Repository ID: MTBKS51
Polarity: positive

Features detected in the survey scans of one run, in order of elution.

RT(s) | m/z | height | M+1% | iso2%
985 | 838.571 | 7.6e1 | - | -
985 | 291.249 | 6.1e1 | - | -
985 | 853.526 | 5.3e1 | - | -
985 | 393.311 | 5.2e1 | - | -
985 | 352.300 | 5.0e1 | - | -
985 | 403.289 | 4.5e1 | - | -
985 | 363.291 | 4.4e1 | - | -
985 | 369.314 | 3.6e1 | - | -
985 | 898.740 | 3.3e1 | - | -
985 | 441.354 | 1.3e2 | - | -
985 | 837.556 | 1.2e2 | - | -
985 | 537.498 | 1.2e2 | - | -
985 | 595.572 | 9.5e1 | - | -
985 | 447.348 | 9.0e1 | - | -
985 | 489.397 | 7.3e1 | - | -
985 | 617.555 | 7.2e1 | - | -
985 | 415.291 | 7.0e1 | - | -
985 | 499.379 | 6.3e1 | - | -
985 | 422.354 | 5.6e1 | - | -
985 | 511.375 | 5.2e1 | - | -
985 | 426.386 | 4.5e1 | - | -
986 | 558.480 | 1.1e2 | - | -
986 | 479.411 | 8.8e1 | - | -
986 | 498.482 | 7.6e1 | 40 | -
986 | 437.361 | 7.5e1 | - | -
986 | 678.656 | 6.5e1 | - | -
986 | 658.606 | 6.3e1 | - | -
986 | 621.405 | 4.1e1 | - | -
986 | 573.445 | 1.3e2 | - | -
986 | 466.407 | 9.4e1 | - | -
986 | 380.314 | 8.6e1 | - | -
986 | 273.162 | 8.3e1 | - | -
986 | 451.382 | 8.2e1 | - | -
986 | 425.361 | 7.4e1 | - | -
986 | 747.527 | 6.2e1 | - | -
986 | 474.380 | 4.8e1 | - | -
986 | 760.548 | 4.2e1 | - | -
986 | 528.523 | 3.5e1 | - | -
987 | 438.372 | 1.2e2 | - | -
987 | 512.501 | 1.1e2 | - | -
987 | 642.552 | 1.1e2 | - | -
987 | 644.582 | 1.0e2 | 62 | -
987 | 533.452 | 9.9e1 | - | -
987 | 790.572 | 9.8e1 | - | -
987 | 561.493 | 8.7e1 | - | -
987 | 657.538 | 8.7e1 | - | -
987 | 587.500 | 8.5e1 | - | -
987 | 478.416 | 8.2e1 | - | -
987 | 699.578 | 7.5e1 | - | -
987 | 354.282 | 5.3e1 | - | -
987 | 625.621 | 4.0e1 | - | -
987 | 531.416 | 1.3e2 | - | -
987 | 452.392 | 9.9e1 | - | -
987 | 758.569 | 8.3e1 | - | -
987 | 802.588 | 7.6e1 | - | -
987 | 678.638 | 7.5e1 | - | -
987 | 728.582 | 7.2e1 | - | -
987 | 433.334 | 5.1e1 | - | -
987 | 409.350 | 4.3e1 | - | -
988 | 551.507 | 1.3e2 | - | -
988 | 581.558 | 1.1e2 | - | -
988 | 559.462 | 1.0e2 | - | -
988 | 543.426 | 1.0e2 | - | -
988 | 477.397 | 9.9e1 | - | -
988 | 449.367 | 9.6e1 | - | -
988 | 660.602 | 8.8e1 | - | -
988 | 718.665 | 5.6e1 | - | -
988 | 408.347 | 5.0e1 | - | -
988 | 539.403 | 3.9e1 | - | -
988 | 632.579 | 1.3e2 | - | -
988 | 560.493 | 1.2e2 | - | -
988 | 648.606 | 1.1e2 | - | -
988 | 379.297 | 1.1e2 | - | -
988 | 455.382 | 1.0e2 | - | -
988 | 475.382 | 7.9e1 | - | -
988 | 439.380 | 7.8e1 | - | -
988 | 394.330 | 7.1e1 | - | -
988 | 765.493 | 6.6e1 | - | -
988 | 217.103 | 6.4e1 | - | -
988 | 407.333 | 4.7e1 | - | -
988 | 707.481 | 4.6e1 | - | -
988 | 392.296 | 4.6e1 | - | -
988 | 403.295 | 3.8e1 | - | -
988 | 405.312 | 3.5e1 | - | -
989 | 496.470 | 1.1e2 | - | -
989 | 509.463 | 1.1e2 | - | -
989 | 676.638 | 8.9e1 | - | -
989 | 495.444 | 8.4e1 | - | -
989 | 465.399 | 8.3e1 | - | -
989 | 698.581 | 8.3e1 | - | -
989 | 654.568 | 8.0e1 | - | -
989 | 443.328 | 7.2e1 | - | -
989 | 555.551 | 5.8e1 | - | -
989 | 624.509 | 5.5e1 | - | -
989 | 704.677 | 5.2e1 | - | -
989 | 457.346 | 4.7e1 | - | -
989 | 556.563 | 4.4e1 | - | -
989 | 102.092 | 4.3e1 | - | -
989 | 284.291 | 3.9e1 | - | -
989 | 366.314 | 8.7e1 | - | -
